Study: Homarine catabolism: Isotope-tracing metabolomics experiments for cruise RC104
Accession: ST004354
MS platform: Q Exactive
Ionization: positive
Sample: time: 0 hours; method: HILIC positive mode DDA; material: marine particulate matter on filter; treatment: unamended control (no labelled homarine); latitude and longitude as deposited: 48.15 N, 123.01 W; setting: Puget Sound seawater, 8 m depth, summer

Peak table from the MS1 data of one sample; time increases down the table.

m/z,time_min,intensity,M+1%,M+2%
125.047,17.17,1.1e4,-,-
498.950,17.17,1.0e4,-,-
242.996,17.17,8.9e3,-,-
234.185,17.17,8.1e3,-,-
181.163,17.17,7.0e3,-,-
169.047,17.17,7.0e3,-,-
178.082,17.17,7.0e3,-,-
72.078,17.17,6.7e3,-,-
253.952,17.19,8.7e3,-,-
145.028,17.19,7.5e3,-,-
83.039,17.19,6.5e3,-,-
413.948,17.19,6.3e3,-,-
123.394,17.22,1.2e4,-,-
176.025,17.22,7.8e3,-,-
142.004,17.24,1.0e4,-,-
101.028,17.24,8.5e3,-,-
119.036,17.24,8.5e3,-,-
115.095,17.24,8.2e3,-,-
112.051,17.24,7.3e3,-,-
180.997,17.26,8.4e3,-,-
215.089,17.28,2.5e4,-,-
642.887,17.28,7.8e3,-,-
468.905,17.28,7.8e3,-,-
544.938,17.28,7.6e3,-,-
523.895,17.31,1.5e4,-,-
256.975,17.31,1.1e4,-,-
113.071,17.31,8.9e3,-,-
375.116,17.31,8.9e3,-,-
167.013,17.31,8.6e3,-,-
120.033,17.31,7.7e3,-,-
72.085,17.31,7.1e3,-,-
109.101,17.31,7.0e3,-,-
254.965,17.33,1.4e4,-,-
355.368,17.33,7.7e3,-,-
309.953,17.33,7.6e3,-,-
321.900,17.33,6.2e3,-,-
119.040,17.36,2.2e4,-,-
91.029,17.36,2.2e4,-,-
396.394,17.36,9.3e3,-,-
384.403,17.36,7.9e3,-,-
142.048,17.38,1.4e4,-,-
558.917,17.38,1.0e4,-,-
139.028,17.38,1.0e4,-,-
354.977,17.38,6.9e3,-,-
123.049,17.41,3.3e4,-,-
219.989,17.41,2.2e4,-,-
115.060,17.41,1.2e4,-,-
243.016,17.41,8.4e3,-,-
176.025,17.41,6.9e3,-,-
290.269,17.41,6.3e3,-,-
453.974,17.43,1.3e4,-,-
300.965,17.43,1.0e4,-,-
244.934,17.43,8.1e3,-,-
181.994,17.43,7.6e3,-,-
73.078,17.45,1.0e4,-,-
663.861,17.45,8.6e3,-,-
221.987,17.45,7.8e3,-,-
319.114,17.45,7.2e3,-,-
120.024,17.45,6.7e3,-,-
200.045,17.45,6.6e3,-,-
167.043,17.48,9.1e3,-,-
179.064,17.48,8.0e3,-,-
147.008,17.48,7.0e3,-,-
91.029,17.50,2.0e4,-,-
646.219,17.50,1.1e4,-,-
100.051,17.52,7.6e3,-,-
123.032,17.57,2.4e4,-,-
253.965,17.59,3.4e4,-,-
254.999,17.59,1.1e4,-,-
286.985,17.59,6.7e3,-,-
163.075,17.59,6.3e3,-,-
525.893,17.59,6.3e3,-,-
123.049,17.62,3.1e4,-,-
279.001,17.62,1.3e4,-,-
290.269,17.62,8.2e3,-,-
374.962,17.62,7.0e3,-,-
289.000,17.62,6.3e3,-,-
162.929,17.64,1.5e4,-,-
99.056,17.64,1.1e4,-,-
319.115,17.64,8.9e3,-,-
544.937,17.64,6.7e3,-,-
198.010,17.66,2.9e4,-,-
141.014,17.66,2.2e4,-,-
495.883,17.66,7.1e3,-,-
101.108,17.68,3.4e4,-,-
104.107,17.68,3.1e4,-,-
117.066,17.68,2.4e4,-,-
159.016,17.68,2.4e4,-,-
158.154,17.68,1.6e4,-,-
125.107,17.68,1.6e4,-,-
352.259,17.68,1.5e4,-,-
172.116,17.68,1.2e4,-,-
230.084,17.68,1.2e4,-,-
178.122,17.68,1.0e4,-,-
150.027,17.68,9.4e3,-,-
436.342,17.68,8.2e3,-,-
129.102,17.68,8.0e3,-,-
222.112,17.68,7.5e3,-,-
193.133,17.68,6.4e3,-,-
105.074,17.71,8.3e3,-,-
